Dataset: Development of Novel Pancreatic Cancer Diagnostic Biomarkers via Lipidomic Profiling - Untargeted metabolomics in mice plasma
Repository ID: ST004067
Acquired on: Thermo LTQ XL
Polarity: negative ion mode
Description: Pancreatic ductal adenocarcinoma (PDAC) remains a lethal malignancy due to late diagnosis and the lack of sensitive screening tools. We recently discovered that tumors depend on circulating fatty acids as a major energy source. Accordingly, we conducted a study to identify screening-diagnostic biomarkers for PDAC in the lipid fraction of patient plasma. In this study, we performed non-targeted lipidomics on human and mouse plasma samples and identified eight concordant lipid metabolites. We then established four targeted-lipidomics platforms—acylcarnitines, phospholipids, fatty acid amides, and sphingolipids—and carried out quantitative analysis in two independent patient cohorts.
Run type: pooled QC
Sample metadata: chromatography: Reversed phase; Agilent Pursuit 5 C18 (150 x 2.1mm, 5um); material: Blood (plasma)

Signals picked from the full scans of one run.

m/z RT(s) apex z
316.9 605 8.9e4 -
155.0 607 5.4e4 -
384.9 607 3.3e4 -
249.0 607 1.6e5 -
187.1 610 3.2e4 -
669.6 617 2.1e4 -
187.0 618 4.1e4 -
831.7 619 2.7e4 -
858.7 619 4.9e4 -
857.7 622 9.5e4 -
842.7 624 2.5e4 -
146.1 626 3.4e4 -
698.6 627 1.2e5 1
115.4 629 3.8e4 -
641.6 630 3.5e4 -
257.2 634 3.2e4 -
243.2 634 3.1e4 -
299.3 634 3.1e4 -
271.2 634 3.0e4 -
187.1 634 3.0e4 -
285.2 635 3.1e4 -
666.6 641 1.3e5 1
692.6 644 2.6e5 1
682.6 644 7.4e4 1
146.1 644 2.7e4 -
201.1 663 2.4e4 -
257.2 667 3.9e4 -
175.0 667 2.6e4 -
299.3 668 4.0e4 -
285.2 668 3.7e4 -
306.9 668 3.6e4 -
313.3 668 3.5e4 -
271.2 668 3.5e4 -
327.3 668 3.1e4 -
856.7 679 4.3e4 -
712.6 681 1.3e5 1
115.4 681 3.4e4 -
146.1 681 2.9e4 -
243.2 687 3.4e4 -
680.6 696 1.1e5 1
670.6 697 3.8e4 -
115.4 704 3.6e4 -
187.0 707 2.5e4 -
299.3 708 3.0e4 -
599.5 709 2.4e5 1
157.0 709 6.4e4 -
306.9 709 4.8e4 -
285.2 709 3.5e4 -
229.2 709 3.4e4 -
271.2 709 3.1e4 -
115.4 712 3.4e4 -
138.0 720 2.4e4 -
141.0 724 2.5e4 -
129.0 728 2.0e4 -
175.0 732 3.6e4 -
239.0 739 3.1e4 -
271.2 740 2.7e4 -
138.0 740 2.4e4 -
299.3 740 2.9e4 -
859.7 742 3.0e4 -
187.0 743 2.9e4 -
613.5 743 2.6e4 -
115.4 744 2.3e4 -
313.3 748 2.4e4 -
138.0 748 2.3e4 -
187.1 749 2.7e4 -
669.6 750 2.6e4 -
187.1 757 2.5e4 -
175.0 761 2.2e4 -
694.6 764 1.9e5 -
695.6 768 8.0e4 -
684.6 768 5.9e4 -
187.0 776 1.9e4 -
115.4 777 2.5e4 -
327.3 787 1.9e4 -
313.3 809 2.9e4 -
285.2 813 2.9e4 -
271.2 813 2.8e4 -
229.2 813 2.6e4 -
243.2 813 2.5e4 -
187.0 823 1.9e4 -
115.4 823 2.0e4 -
452.9 828 2.4e4 -
187.0 832 2.1e4 -
173.1 841 3.2e4 -
627.6 852 1.1e5 1
257.2 852 2.8e4 -
299.3 854 2.9e4 -
313.3 879 2.2e4 -
313.3 887 2.2e4 -
243.2 902 1.9e4 -
243.0 914 2.7e4 -
187.0 918 1.9e4 -
271.2 918 2.3e4 -
115.4 940 2.1e4 -
243.2 944 2.2e4 -
299.3 950 2.4e4 -
173.1 956 2.3e4 -
299.3 970 2.3e4 -
243.2 970 2.2e4 -
229.2 971 2.3e4 -
299.3 981 2.3e4 -
173.1 989 2.8e4 -
271.2 991 1.9e4 -
243.2 993 2.0e4 -
229.2 996 2.3e4 -
173.1 1000 2.4e4 -
257.2 1002 2.5e4 -
271.2 1010 2.3e4 -
139.0 1023 1.2e5 -
97.0 1029 3.6e4 -
219.0 1035 3.0e4 -
159.0 1044 3.3e4 -
238.9 1047 9.1e4 -
130.0 1047 5.0e4 -
159.0 1048 6.3e4 -
113.0 1053 1.7e6 -
181.0 1053 5.6e5 -
155.0 1053 3.3e5 -
129.0 1053 1.1e5 -
316.9 1053 6.5e5 -
249.0 1054 1.1e6 -
384.9 1054 2.7e5 -
452.9 1054 1.1e5 -
242.9 1058 4.4e5 -
159.0 1058 3.7e5 -
227.0 1058 2.5e5 -
310.9 1058 2.2e5 -
295.0 1058 1.3e5 -
378.9 1058 1.3e5 -
103.0 1058 8.3e4 -
269.0 1058 7.5e4 -
159.0 1064 3.8e5 1
288.9 1064 2.2e5 -
131.0 1064 4.8e4 -
175.0 1065 1.3e6 -
304.9 1065 3.1e5 -
161.0 1065 2.3e5 -
189.0 1065 2.3e5 -
262.9 1065 8.6e4 -
173.0 1065 7.4e4 -
147.0 1065 6.2e4 -
139.0 1065 5.9e4 -
164.9 1066 1.0e5 -
130.0 1072 3.5e4 -
147.0 1123 2.9e4 -
378.9 1134 2.9e4 -
378.9 1143 3.0e4 -
219.0 1175 2.8e4 -
130.0 1175 2.7e4 -
219.0 1181 2.5e4 -
184.9 1186 2.9e4 -
